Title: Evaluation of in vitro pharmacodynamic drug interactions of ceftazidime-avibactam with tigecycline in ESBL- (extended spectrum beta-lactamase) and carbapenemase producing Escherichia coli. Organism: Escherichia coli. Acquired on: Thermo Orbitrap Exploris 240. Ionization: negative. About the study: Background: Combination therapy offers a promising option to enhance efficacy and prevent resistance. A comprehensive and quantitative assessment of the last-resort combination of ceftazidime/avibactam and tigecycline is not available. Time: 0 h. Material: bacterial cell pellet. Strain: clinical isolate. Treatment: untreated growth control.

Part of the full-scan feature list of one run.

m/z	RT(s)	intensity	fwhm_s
443.3748	43	2.2e5	4
408.2064	43	1.9e5	5
388.2249	43	1.9e5	4
375.2757	43	1.8e5	4
403.3074	43	1.2e5	3
385.3696	43	1.2e5	4
337.2059	44	2.3e6	4
221.1549	44	1.9e6	5
337.3116	44	1.4e6	6
321.2107	44	1.1e6	4
353.3431	44	7.2e5	5
714.4514	44	5.9e5	4
787.5124	44	4.6e5	7
395.3900	44	4.0e5	4
367.2320	44	3.3e5	6
359.2808	44	2.6e5	4
246.1502	44	2.5e5	5
435.2251	44	1.7e5	3
235.1343	44	1.6e5	3
658.5166	45	1.4e6	4
381.2325	45	1.3e6	4
167.1443	45	9.5e5	2
700.4362	45	8.0e5	4
567.5356	45	7.1e5	4
254.1400	45	6.5e5	4
565.5201	45	5.9e5	5
489.3258	45	5.2e5	4
70.8167	45	4.6e5	4
417.2114	45	3.7e5	5
571.4973	45	3.4e5	7
421.2998	45	2.7e5	4
397.3328	45	2.2e5	8
194.0824	45	2.1e5	4
345.2294	45	2.0e5	3
347.2267	45	1.4e5	5
351.2214	45	2.1e6	4
410.2223	45	2.1e6	4
309.1744	45	1.7e6	4
379.2529	45	1.6e6	4
319.2316	45	1.6e6	4
539.5048	45	1.4e6	4
303.2332	45	1.2e6	4
249.1498	45	1.2e6	4
309.2802	45	1.1e6	5
295.2643	45	1.1e6	6
120.9013	45	9.5e5	9
377.2371	45	9.4e5	3
240.0594	45	9.2e5	4
191.1080	45	6.9e5	4
425.2584	45	6.3e5	5
656.5006	45	6.2e5	4
63.8087	45	5.9e5	3
314.1612	45	4.6e5	2
224.0281	45	4.5e5	4
296.2678	45	4.4e5	2
469.2844	45	4.3e5	4
353.3068	45	4.2e5	6
337.2366	45	3.4e5	3
317.2701	45	3.3e5	6
259.2281	45	2.9e5	6
225.1498	45	2.9e5	9
425.3640	45	2.9e5	7
397.2271	45	2.7e5	6
329.1529	45	2.5e5	3
70.3128	45	2.2e5	4
361.2237	45	2.0e5	4
355.3222	45	1.9e5	8
305.2158	46	2.1e6	5
630.4851	46	1.6e6	4
537.4889	46	9.9e5	5
134.8948	46	7.4e5	5
461.2945	46	7.0e5	5
301.2174	46	7.0e5	5
349.2058	46	6.1e5	5
337.1849	46	3.3e5	4
275.2228	46	3.3e5	6
301.1660	46	2.8e5	11
187.0978	46	2.4e5	4
487.3102	46	2.3e5	3
291.2002	46	1.4e6	6
509.4578	46	1.1e6	5
511.4735	46	1.0e6	5
353.2009	46	8.8e5	5
628.4695	46	7.4e5	4
233.0821	46	5.0e5	3
686.4198	46	3.6e5	4
301.2385	46	2.1e5	7
287.1866	46	1.7e5	9
374.2342	46	1.7e5	7
169.0872	47	7.3e5	7
206.1189	47	5.5e5	3
179.1079	47	5.5e5	4
535.4731	47	2.6e5	6
281.1849	47	2.4e5	6
199.1343	47	2.4e5	7
507.4420	47	2.2e5	4
99.0453	47	1.7e5	7
199.0169	48	1.7e6	6
201.0140	48	6.9e5	5
325.2387	48	1.5e5	7
251.2019	48	1.8e6	5
79.9438	48	1.3e6	2
771.5174	48	9.3e5	7
277.1846	48	9.0e5	4
761.5329	48	9.0e5	5
481.4266	48	3.7e5	2
323.1689	48	3.6e5	5
80.0552	48	3.5e5	2
292.2035	48	2.8e5	5
345.1925	48	2.8e5	3
309.1534	48	2.6e5	4
249.1862	49	1.8e6	4
722.5061	49	1.3e6	6
223.1705	49	8.4e5	4
759.5173	49	7.8e5	6
705.4710	49	5.3e5	5
149.0610	49	3.4e5	4
715.4551	49	3.3e5	7
85.9491	49	3.1e5	5
283.2281	49	3.0e5	9
275.2019	49	2.8e5	4
82.9459	49	2.6e5	4
483.4419	49	2.0e5	3
79.9438	49	1.7e6	3
789.5281	49	1.1e6	6
761.4970	49	1.0e6	11
83.0584	49	8.4e5	5
743.4867	49	7.8e5	6
295.2279	49	7.5e5	6
299.2593	49	7.2e5	4
82.8345	49	6.8e5	5
731.4863	49	6.7e5	6
211.1706	49	6.2e5	6
247.1705	49	5.1e5	5
80.0553	49	4.3e5	3
707.4861	49	3.7e5	5
83.1699	49	2.4e5	6
79.7198	49	2.3e5	4
707.4501	49	2.3e5	3
845.6576	49	1.9e5	4
239.1291	50	1.3e6	5
763.5125	50	1.2e6	6
735.4812	50	1.0e6	6
663.4239	50	8.2e5	4
772.5186	50	4.1e5	11
689.4399	50	3.9e5	4
637.4081	50	2.9e5	3
332.1742	50	2.9e5	3
247.1917	50	2.5e5	3
285.1344	50	2.2e5	4
282.0985	50	1.9e5	3
261.1496	50	1.7e5	2
313.2387	50	1.7e5	7
363.2393	50	1.4e5	4
61.0181	51	2.3e6	17
271.2280	51	1.2e6	4
255.1968	51	7.0e5	5
267.1966	51	3.8e5	3
257.1397	51	3.0e5	5
321.1557	51	2.8e5	3
297.1708	51	2.8e5	3
97.0659	51	2.2e5	4
251.1291	51	2.1e5	5
645.4499	51	1.8e5	3
148.9527	51	1.8e5	3
321.1920	51	1.7e5	3
95.0503	51	1.5e5	2
311.1866	51	1.9e6	3
243.1967	51	1.0e6	3
155.0716	51	8.9e5	4
113.0609	51	6.7e5	4
277.1446	51	6.2e5	3
195.1392	51	6.1e5	4
183.1392	51	4.5e5	4
305.1608	51	3.8e5	3
363.2032	51	3.0e5	7
241.1083	51	2.9e5	3
298.0247	51	2.6e5	2
76.4993	51	2.4e5	10
257.2123	51	2.1e5	3
195.1028	51	2.1e5	3
305.1971	51	2.1e5	3
421.2447	51	1.9e5	2
279.0907	51	1.8e5	3
551.2996	51	1.7e5	2
151.0402	51	1.5e5	2
283.1917	51	1.3e5	3
303.1813	51	1.2e5	3
596.5452	51	9.0e4	3
241.1812	52	1.0e6	2
712.4920	52	6.3e5	7
236.1055	52	5.8e5	2
169.1236	52	5.2e5	2
269.1397	52	4.6e5	4
740.5231	52	3.9e5	9
236.0962	52	2.7e5	2
259.1550	52	2.3e5	3
281.1760	52	2.3e5	3
227.1654	52	2.3e5	4
229.1446	52	2.0e5	5
79.6143	52	1.9e5	3
315.2543	52	1.9e5	8
738.5071	52	1.8e5	5
121.0297	52	1.8e5	16
229.1811	52	1.6e5	3
307.1552	52	1.5e5	2
183.1028	52	1.4e5	4
317.1607	52	1.4e5	4
273.1344	52	1.1e5	3
279.1602	52	8.6e4	2
481.2575	53	2.2e6	3
483.2731	53	1.3e6	3
213.1498	53	5.5e5	3
209.1549	53	5.2e5	4
155.1079	53	3.2e5	4
266.0785	53	2.7e5	3
215.1655	53	2.4e5	3
710.4758	53	2.2e5	4
684.4605	53	2.1e5	6
315.1816	53	1.9e5	5
266.0745	53	1.6e5	5
329.2335	53	1.6e5	7
243.1239	53	1.5e5	6
263.1290	53	1.1e5	3
287.1501	53	1.0e5	4
143.1079	53	1.7e6	3
634.4453	53	1.7e6	6
253.1448	53	1.1e6	3
632.4294	53	1.0e6	4
242.1763	53	9.7e5	3
275.1403	53	9.6e5	3
342.2402	53	7.2e5	4
249.1134	53	7.0e5	3
658.4451	53	4.8e5	4
79.3906	53	4.4e5	8
728.5230	53	4.3e5	11
674.4762	53	3.8e5	9
259.1089	53	3.8e5	3
177.0923	53	3.8e5	3
354.2040	53	3.7e5	3
416.3752	53	3.4e5	3
390.1809	53	3.1e5	3
187.1341	53	2.9e5	3
500.6575	53	2.8e5	3
676.4924	53	2.3e5	10
76.2760	53	2.2e5	6
185.1185	53	1.8e5	4
319.1301	53	1.8e5	2
351.1850	53	1.7e5	2
186.1138	53	1.6e5	4
200.0930	53	1.4e5	3
79.5021	53	1.4e5	7
731.5420	53	1.3e5	10
199.1090	53	1.3e5	16
676.4555	53	1.3e5	4
201.1135	53	1.3e5	3
392.1778	53	1.1e5	3
521.3082	53	1.0e5	3
125.8998	53	9.8e4	7
255.1716	53	9.6e4	3
415.3072	53	9.3e4	21
648.4243	53	9.1e4	3
507.2730	53	8.8e4	3
181.0773	53	8.4e4	5
201.1498	53	8.3e4	3
702.5075	54	2.3e6	10
76.4999	54	1.1e6	9
700.4917	54	5.4e5	8
704.4869	54	4.8e5	5
730.5028	54	3.7e5	6
732.5184	54	3.4e5	6
169.0984	54	3.4e5	6
76.6114	54	3.2e5	9
606.4141	54	2.5e5	4
758.5334	54	2.3e5	7
123.9022	54	2.0e5	7
165.0229	54	1.9e5	16
277.1229	54	1.7e5	4
136.8633	54	1.6e5	6
73.3853	54	1.5e5	6
134.8663	54	1.4e5	9
73.6093	54	1.1e5	3
313.0996	54	9.5e4	3
271.1301	54	8.1e4	4
217.0032	54	2.5e5	6
79.6146	54	2.5e5	9
378.2171	54	1.8e5	5
80.0553	54	1.2e5	6
79.7261	54	9.3e4	9
408.1372	54	7.9e4	4
141.0171	55	1.1e6	5
134.8948	55	8.0e5	8
340.1882	55	7.9e5	14
376.1652	55	6.2e5	15
201.0257	55	4.8e5	6
306.0767	55	2.7e5	6
191.0199	55	2.5e5	6
156.9911	55	2.3e5	27
133.0144	55	1.3e5	6
135.8949	55	1.1e5	22
102.0562	55	1.1e5	16
721.5002	56	8.7e5	7
730.5391	56	2.2e5	11
96.9698	56	8.0e4	9
205.0355	56	7.6e4	3
729.5264	56	1.7e5	11
691.5111	57	3.5e5	11
249.1359	58	3.8e5	18
121.0886	58	7.6e4	20
637.5352	58	2.6e5	9
129.0559	61	6.1e5	9
403.1841	61	2.3e5	10
417.1997	61	8.0e4	3
330.2038	61	7.9e4	11
200.9996	61	7.3e4	11
314.2088	62	1.1e5	16
230.9826	62	7.5e4	12
134.8948	66	1.1e6	13
106.0412	66	6.3e5	3
136.8918	66	3.2e5	19
97.0408	66	1.4e5	3
223.0285	66	7.6e4	29
241.1198	68	1.4e5	31
111.0201	68	2.2e6	3
61.9884	68	1.9e6	5
171.8320	69	1.1e5	5
61.0182	70	2.1e6	5
165.0411	70	8.0e4	37
61.9884	70	2.1e6	2
167.8369	70	4.1e5	10
169.8340	70	3.5e5	9
83.0252	71	5.1e5	9
106.0412	71	1.8e6	2
171.8321	71	1.2e5	5
338.1978	71	7.6e4	11
160.9357	73	1.1e5	10
194.9060	74	3.1e5	8
173.0044	74	9.4e4	6
100.9337	75	3.0e5	20
146.9661	75	1.1e5	6
730.5025	75	8.1e4	16
131.0363	76	6.2e5	3
239.1262	76	1.5e5	4
96.9697	76	8.6e4	19
201.0784	76	7.9e4	2
330.1660	76	7.3e4	14
253.1115	76	1.7e5	4
107.0364	77	1.8e6	3
145.0521	77	1.3e6	4
97.0408	77	5.6e5	4
328.1688	77	2.1e5	10
740.5233	77	1.3e5	16
770.4948	77	1.1e5	14
173.9577	77	1.1e5	14
155.0019	78	2.3e6	22
172.9581	78	1.0e6	14
265.1480	78	8.4e5	22
256.9613	78	8.1e5	14
292.8917	78	4.9e5	13
196.9945	78	4.8e5	14
179.0383	78	4.4e5	24
154.9476	78	2.9e5	12
293.1800	78	2.2e5	7
130.9443	78	1.9e5	17
208.9348	78	1.5e5	11
235.1215	78	1.4e5	37
221.0308	78	1.3e5	16
166.9839	78	1.1e5	21
249.1498	78	9.5e4	15
675.4787	78	7.3e4	16
374.8952	78	7.3e4	13
94.9807	78	4.7e5	21
721.4952	78	2.4e5	6
353.2167	78	1.1e5	19
210.9318	78	7.7e4	8
310.9023	79	4.2e5	13
309.1748	79	2.8e5	10
334.9388	79	2.0e5	13
234.9216	79	1.2e5	13
174.9549	79	7.4e4	13
232.9248	80	1.2e6	14
255.1003	80	1.3e5	11
230.1049	80	1.2e5	11
293.8913	80	1.2e5	14
293.1273	80	1.2e5	11
291.1112	80	1.1e5	3
201.0784	80	1.1e5	5
280.1318	80	1.1e5	12
282.1111	80	1.0e5	6
258.9580	80	9.2e4	11
240.0893	80	7.5e4	5
172.1426	80	7.3e4	14
65.9986	80	5.2e5	3
352.2135	80	3.0e5	40
69.0095	80	2.6e5	3
166.0545	80	2.5e5	22
701.9957	80	1.9e5	7
117.0207	80	1.5e5	4
314.9281	80	1.2e5	12
397.2272	80	1.0e5	19
